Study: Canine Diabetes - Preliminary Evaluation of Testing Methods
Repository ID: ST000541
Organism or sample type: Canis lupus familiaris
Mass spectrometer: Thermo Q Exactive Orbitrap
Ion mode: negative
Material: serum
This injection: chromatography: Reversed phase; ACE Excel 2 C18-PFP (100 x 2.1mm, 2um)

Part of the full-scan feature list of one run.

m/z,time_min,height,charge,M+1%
186.8607,0.80,8.2e5,-,-
296.0619,0.80,7.3e5,1,11
157.0366,0.80,5.5e7,1,4
193.0132,0.80,8.9e6,1,4
308.0986,0.80,1.5e6,1,13
284.9488,0.80,1.0e6,-,-
152.0483,0.80,4.7e6,1,6
243.9837,0.80,2.5e6,1,6
158.0336,0.80,7.7e5,-,-
114.0308,0.81,1.1e6,1,2
247.0315,0.81,9.4e5,1,6
152.0022,0.81,1.5e6,1,5
206.0669,0.81,9.6e5,1,7
178.9834,0.81,7.3e5,1,4
191.0197,0.81,6.3e6,1,7
162.0771,0.82,1.5e6,1,7
207.0509,0.82,1.5e6,1,9
199.0377,0.82,5.6e6,1,7
207.0144,0.83,4.4e6,1,8
282.0828,0.83,8.7e5,1,12
200.9652,0.83,3.9e6,1,5
110.9699,0.83,1.8e6,-,-
191.0560,0.83,9.6e5,1,9
209.0665,0.83,4.1e6,1,8
132.0302,0.84,2.0e6,1,5
110.9756,0.84,1.5e6,-,-
180.0335,0.84,1.4e6,1,6
105.0191,0.84,3.6e6,1,4
149.0454,0.85,6.0e6,1,5
223.0239,0.85,8.3e5,1,6
187.0472,0.86,2.9e6,1,5
277.0422,0.86,9.2e5,1,8
314.9595,0.86,2.1e6,1,7
220.9394,0.86,1.9e6,1,6
360.9901,0.86,2.0e6,1,9
118.9986,0.88,1.2e6,1,4
130.0622,0.89,9.5e6,1,4
88.0401,0.89,3.1e6,1,3
178.9835,0.89,1.4e6,1,4
166.0388,0.89,1.4e6,1,5
198.0495,0.89,1.1e6,1,5
181.0618,0.89,1.0e6,1,8
188.0208,0.90,7.1e5,-,-
274.1044,0.90,1.3e6,1,11
299.0980,0.91,1.5e6,1,11
289.0695,0.91,1.2e6,1,11
188.1040,0.92,1.2e6,1,8
157.0366,0.92,2.6e6,1,4
103.0034,0.92,2.2e6,1,4
75.0082,0.92,1.1e6,-,-
182.0458,0.93,1.8e6,1,10
147.0299,0.94,1.1e6,-,-
208.9857,0.94,8.6e5,1,8
206.1032,0.94,4.3e6,1,9
250.0930,0.94,3.1e6,1,10
340.0882,0.94,2.3e6,1,12
196.0745,0.94,1.5e6,1,8
129.0194,0.94,8.0e5,1,6
146.0822,0.95,1.7e6,1,7
226.9963,0.95,1.4e6,1,7
119.0350,0.95,9.9e6,1,5
166.0178,0.95,3.7e6,1,5
281.0148,0.95,1.3e6,1,9
155.0462,0.96,8.8e5,1,7
173.0930,0.97,3.2e6,1,7
98.9488,0.98,8.0e5,-,-
196.0284,0.99,9.4e5,1,6
173.0567,1.02,8.0e5,1,8
144.0302,1.05,9.6e5,1,6
133.0142,1.05,4.7e6,1,5
146.0458,1.07,1.7e6,1,6
124.9914,1.08,1.7e7,1,2
174.9560,1.10,1.4e6,1,4
160.8420,1.11,1.2e6,-,-
162.8391,1.11,1.2e6,1,3
220.9394,1.11,3.2e6,1,7
116.0717,1.11,1.2e6,-,-
119.0350,1.12,9.7e6,1,4
112.9855,1.13,1.9e7,1,2
116.0352,1.18,1.4e6,1,7
263.0081,1.18,1.2e6,-,-
146.9829,1.18,7.5e5,-,-
201.0015,1.19,1.5e6,1,8
146.0822,1.21,2.8e6,1,9
224.0232,1.21,1.3e6,1,8
269.0876,1.21,8.0e5,-,-
133.0142,1.21,1.8e7,1,4
187.0417,1.21,9.5e6,1,6
201.0379,1.21,6.0e6,1,7
186.0454,1.21,2.4e6,-,-
157.0116,1.21,1.9e6,-,-
177.0403,1.21,1.6e6,1,7
89.0238,1.21,4.5e8,1,3
87.0085,1.21,4.3e6,1,3
349.1249,1.21,2.0e6,1,16
131.0461,1.21,1.7e6,1,5
149.0090,1.21,1.2e6,-,-
393.1512,1.21,8.5e5,1,25
117.0193,1.22,7.5e5,-,-
278.1242,1.22,1.6e6,1,15
